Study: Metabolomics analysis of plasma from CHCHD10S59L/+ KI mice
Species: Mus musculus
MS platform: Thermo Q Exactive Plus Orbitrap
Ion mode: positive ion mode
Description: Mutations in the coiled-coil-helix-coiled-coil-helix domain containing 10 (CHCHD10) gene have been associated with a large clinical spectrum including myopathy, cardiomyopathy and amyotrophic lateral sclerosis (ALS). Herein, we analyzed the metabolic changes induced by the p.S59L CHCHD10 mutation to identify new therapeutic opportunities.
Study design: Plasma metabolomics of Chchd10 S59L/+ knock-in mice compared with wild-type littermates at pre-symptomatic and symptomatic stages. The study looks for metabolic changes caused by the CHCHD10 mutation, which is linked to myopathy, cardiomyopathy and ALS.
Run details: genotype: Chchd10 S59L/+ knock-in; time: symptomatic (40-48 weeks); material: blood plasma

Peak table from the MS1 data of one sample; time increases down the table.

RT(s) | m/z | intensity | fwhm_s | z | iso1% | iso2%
275 | 383.255 | 3.0e5 | 9 | 1 | 25 | -
277 | 112.076 | 5.7e5 | 5 | 1 | 8 | -
278 | 301.286 | 6.1e5 | 9 | 1 | 21 | -
278 | 173.071 | 2.9e5 | 9 | - | - | -
279 | 351.138 | 3.7e5 | 10 | 1 | 23 | -
279 | 205.098 | 2.6e5 | 9 | - | - | -
279 | 303.072 | 2.8e5 | 7 | 1 | 20 | -
280 | 414.133 | 6.2e5 | 59 | - | - | -
281 | 127.019 | 2.8e5 | 9 | - | - | -
281 | 454.390 | 4.6e5 | 8 | - | - | -
281 | 127.022 | 6.1e5 | 8 | - | - | -
281 | 520.334 | 5.7e5 | 8 | 1 | 33 | -
281 | 112.076 | 5.4e5 | 7 | - | - | -
281 | 376.052 | 5.4e5 | 8 | - | - | -
281 | 167.049 | 1.4e6 | 8 | - | - | -
281 | 501.067 | 1.0e6 | 8 | 1 | 15 | 20
281 | 303.949 | 5.1e5 | 13 | - | - | -
281 | 751.098 | 4.5e5 | 6 | - | - | -
282 | 60.045 | 4.7e5 | 88 | - | - | -
282 | 128.027 | 5.0e5 | 8 | - | - | -
283 | 626.083 | 8.0e5 | 8 | - | - | -
283 | 86.061 | 5.9e5 | 25 | - | - | -
283 | 60.057 | 5.8e5 | 7 | - | - | -
283 | 104.071 | 3.5e5 | 104 | - | - | -
283 | 126.008 | 5.1e5 | 6 | - | - | -
283 | 448.343 | 4.8e5 | 7 | 1 | 36 | -
284 | 74.061 | 6.8e5 | 2 | - | - | -
284 | 254.095 | 3.1e5 | 3 | - | - | -
284 | 342.140 | 1.4e6 | 2 | 1 | 12 | -
284 | 305.135 | 7.5e5 | 1 | - | - | -
284 | 319.151 | 5.2e5 | 2 | - | - | -
284 | 296.259 | 2.8e5 | 1 | - | - | -
285 | 168.044 | 2.6e5 | 6 | - | - | -
286 | 273.262 | 7.5e5 | 10 | 1 | 9 | -
287 | 112.076 | 5.3e5 | 2 | - | - | -
289 | 112.076 | 5.7e5 | 2 | 1 | 8 | -
289 | 221.093 | 3.7e5 | 7 | 1 | 20 | -
290 | 428.375 | 1.3e6 | 7 | 1 | 30 | 5
290 | 283.214 | 2.6e5 | 9 | - | - | -
291 | 74.061 | 6.0e5 | 12 | - | - | -
292 | 218.114 | 4.0e5 | 6 | - | - | -
293 | 325.249 | 1.4e6 | 1 | - | - | -
293 | 446.248 | 1.2e6 | 1 | 1 | 23 | -
293 | 333.164 | 7.8e5 | 2 | - | - | -
293 | 375.211 | 7.4e5 | 1 | - | - | -
293 | 221.111 | 7.3e5 | 1 | - | - | -
293 | 254.095 | 7.2e5 | 1 | - | - | -
293 | 188.128 | 6.8e5 | 1 | - | - | -
293 | 144.983 | 6.7e5 | 72 | - | - | -
293 | 210.161 | 5.5e5 | 1 | - | - | -
293 | 314.208 | 5.1e5 | 1 | - | - | -
293 | 233.186 | 3.7e5 | 1 | - | - | -
293 | 146.981 | 3.7e5 | 7 | - | - | -
293 | 359.143 | 3.3e5 | 2 | - | - | -
293 | 337.260 | 3.3e5 | 1 | - | - | -
293 | 370.307 | 3.1e5 | 2 | - | - | -
293 | 311.233 | 3.1e5 | 1 | - | - | -
293 | 159.077 | 2.8e5 | 6 | - | - | -
293 | 256.092 | 2.7e5 | 2 | - | - | -
294 | 330.203 | 1.9e6 | 1 | 1 | 14 | -
294 | 282.280 | 1.7e6 | 1 | 1 | 18 | -
294 | 446.248 | 1.6e6 | 2 | 1 | 27 | -
294 | 375.211 | 1.4e6 | 1 | 1 | 25 | -
294 | 296.259 | 1.4e6 | 1 | - | - | -
294 | 173.092 | 1.2e6 | 1 | - | - | -
294 | 104.108 | 1.1e6 | 1 | - | - | -
294 | 333.164 | 9.7e5 | 1 | - | - | -
294 | 180.087 | 9.3e5 | 1 | - | - | -
294 | 314.208 | 8.7e5 | 1 | 1 | 12 | -
294 | 221.111 | 8.7e5 | 1 | - | - | -
294 | 189.087 | 8.5e5 | 1 | - | - | -
294 | 323.146 | 7.5e5 | 1 | - | - | -
294 | 185.092 | 7.2e5 | 1 | - | - | -
294 | 203.103 | 7.1e5 | 1 | - | - | -
294 | 210.161 | 7.0e5 | 1 | - | - | -
294 | 125.071 | 6.9e5 | 1 | - | - | -
294 | 201.087 | 6.8e5 | 6 | - | - | -
294 | 240.097 | 6.7e5 | 2 | - | - | -
294 | 351.139 | 6.5e5 | 7 | 1 | 17 | -
294 | 187.108 | 6.5e5 | 1 | - | - | -
294 | 333.130 | 6.5e5 | 2 | - | - | -
294 | 323.234 | 6.4e5 | 2 | 1 | 20 | -
294 | 142.123 | 6.2e5 | 1 | - | - | -
294 | 280.264 | 6.2e5 | 1 | - | - | -
294 | 287.124 | 6.1e5 | 1 | - | - | -
294 | 311.234 | 6.1e5 | 2 | - | - | -
294 | 171.077 | 6.0e5 | 1 | - | - | -
294 | 347.146 | 5.9e5 | 1 | 1 | 24 | -
294 | 370.307 | 5.8e5 | 2 | - | - | -
294 | 155.082 | 5.8e5 | 1 | - | - | -
294 | 530.349 | 5.2e5 | 2 | - | - | -
294 | 143.082 | 5.2e5 | 1 | - | - | -
294 | 124.113 | 5.0e5 | 1 | - | - | -
294 | 141.066 | 5.0e5 | 1 | - | - | -
294 | 112.051 | 4.8e5 | 1 | - | - | -
294 | 301.140 | 4.7e5 | 2 | - | - | -
294 | 157.097 | 4.4e5 | 2 | - | - | -
294 | 335.146 | 4.2e5 | 1 | - | - | -
294 | 341.317 | 4.2e5 | 2 | - | - | -
294 | 316.187 | 4.1e5 | 2 | - | - | -
294 | 289.140 | 4.0e5 | 2 | - | - | -
294 | 190.108 | 4.0e5 | 1 | - | - | -
294 | 269.114 | 3.8e5 | 2 | - | - | -
294 | 245.114 | 3.8e5 | 2 | - | - | -
294 | 270.182 | 3.8e5 | 2 | - | - | -
294 | 359.143 | 3.7e5 | 2 | - | - | -
294 | 215.103 | 3.6e5 | 2 | - | - | -
294 | 153.066 | 3.5e5 | 2 | - | - | -
294 | 142.050 | 3.5e5 | 4 | - | - | -
294 | 339.141 | 3.5e5 | 2 | - | - | -
294 | 284.198 | 3.5e5 | 3 | - | - | -
294 | 233.186 | 3.5e5 | 2 | - | - | -
294 | 239.103 | 3.4e5 | 2 | - | - | -
294 | 190.071 | 3.3e5 | 2 | - | - | -
294 | 196.145 | 3.2e5 | 2 | - | - | -
294 | 86.097 | 3.2e5 | 1 | - | - | -
294 | 233.114 | 3.1e5 | 2 | - | - | -
294 | 467.189 | 2.9e5 | 3 | - | - | -
294 | 208.118 | 2.9e5 | 1 | - | - | -
294 | 434.248 | 2.8e5 | 3 | - | - | -
294 | 240.079 | 2.8e5 | 1 | - | - | -
294 | 97.077 | 2.8e5 | 2 | - | - | -
294 | 124.040 | 2.8e5 | 5 | - | - | -
294 | 364.122 | 2.8e5 | 4 | - | - | -
294 | 231.098 | 2.8e5 | 1 | - | - | -
294 | 85.029 | 2.7e5 | 1 | - | - | -
294 | 303.118 | 2.6e5 | 3 | - | - | -
295 | 326.253 | 6.6e5 | 2 | - | - | -
295 | 337.260 | 4.4e5 | 2 | - | - | -
296 | 418.217 | 4.1e5 | 9 | 1 | 19 | -
296 | 118.123 | 2.9e5 | 7 | - | - | -
296 | 156.102 | 3.9e5 | 9 | - | - | -
297 | 464.259 | 3.4e5 | 10 | - | - | -
298 | 112.087 | 1.3e6 | 7 | - | - | -
298 | 131.101 | 3.0e5 | 7 | - | - | -
299 | 325.250 | 1.9e6 | 1 | 1 | 19 | -
299 | 370.308 | 2.8e5 | 2 | - | - | -
300 | 323.146 | 4.9e5 | 3 | - | - | -
300 | 189.087 | 3.8e5 | 2 | - | - | -
300 | 203.103 | 3.2e5 | 3 | - | - | -
300 | 319.151 | 1.6e6 | 2 | 1 | 14 | -
300 | 180.087 | 3.9e5 | 3 | - | - | -
300 | 296.259 | 5.8e5 | 1 | - | - | -
300 | 446.248 | 4.6e5 | 1 | - | - | -
300 | 370.308 | 4.6e5 | 1 | - | - | -
300 | 102.092 | 4.4e5 | 72 | - | - | -
300 | 125.071 | 4.3e5 | 3 | - | - | -
300 | 210.161 | 4.0e5 | 1 | - | - | -
300 | 311.234 | 4.0e5 | 2 | - | - | -
300 | 254.095 | 3.4e5 | 2 | - | - | -
300 | 375.212 | 2.8e5 | 1 | - | - | -
301 | 130.159 | 5.6e5 | 28 | - | - | -
301 | 170.118 | 1.7e6 | 1 | 1 | 8 | -
301 | 330.203 | 9.1e5 | 1 | - | - | -
301 | 173.093 | 7.5e5 | 1 | - | - | -
301 | 188.129 | 5.2e5 | 2 | - | - | -
301 | 104.108 | 4.7e5 | 3 | - | - | -
301 | 187.108 | 3.8e5 | 2 | - | - | -
301 | 155.082 | 3.8e5 | 1 | - | - | -
301 | 143.082 | 3.8e5 | 3 | - | - | -
301 | 333.130 | 3.7e5 | 2 | - | - | -
301 | 185.093 | 3.7e5 | 2 | - | - | -
301 | 142.123 | 3.1e5 | 2 | - | - | -
301 | 157.098 | 3.0e5 | 1 | - | - | -
301 | 171.077 | 2.9e5 | 3 | - | - | -
302 | 406.217 | 5.7e5 | 9 | 1 | 28 | -
302 | 102.092 | 5.4e5 | 2 | - | - | -
302 | 195.123 | 4.1e5 | 164 | - | - | -
302 | 304.203 | 4.0e5 | 6 | - | - | -
303 | 83.061 | 1.5e6 | 134 | - | - | -
303 | 86.061 | 5.6e5 | 4 | - | - | -
304 | 112.076 | 6.1e5 | 22 | - | - | -
304 | 305.135 | 7.5e5 | 1 | - | - | -
304 | 319.151 | 6.4e5 | 1 | - | - | -
304 | 174.149 | 1.6e6 | 6 | - | - | -
305 | 102.092 | 5.5e5 | 55 | - | - | -
306 | 305.135 | 1.8e6 | 1 | 1 | 11 | -
306 | 170.118 | 1.0e6 | 1 | - | - | -
306 | 319.151 | 9.1e5 | 1 | - | - | -
306 | 330.203 | 5.6e5 | 1 | - | - | -
306 | 173.093 | 4.5e5 | 1 | - | - | -
306 | 203.103 | 3.9e5 | 1 | - | - | -
306 | 188.129 | 3.8e5 | 1 | - | - | -
306 | 143.082 | 3.7e5 | 1 | - | - | -
306 | 189.088 | 3.3e5 | 1 | - | - | -
306 | 113.072 | 2.9e5 | 1 | - | - | -
306 | 140.082 | 4.4e5 | 2 | - | - | -
306 | 527.851 | 5.7e5 | 64 | - | - | -
306 | 422.328 | 2.7e5 | 8 | - | - | -
306 | 216.069 | 2.6e5 | 6 | - | - | -
307 | 209.096 | 3.4e5 | 6 | - | - | -
307 | 342.140 | 2.1e6 | 3 | 1 | 14 | 3
307 | 245.093 | 3.1e5 | 7 | - | - | -
307 | 180.087 | 2.8e5 | 3 | - | - | -
308 | 140.082 | 5.6e5 | 6 | - | - | -
308 | 325.249 | 1.1e6 | 2 | 1 | 22 | -
308 | 296.259 | 4.1e5 | 1 | - | - | -
310 | 504.835 | 4.3e5 | 120 | - | - | -
311 | 486.824 | 3.8e5 | 64 | - | - | -
312 | 111.056 | 8.7e5 | 21 | - | - | -
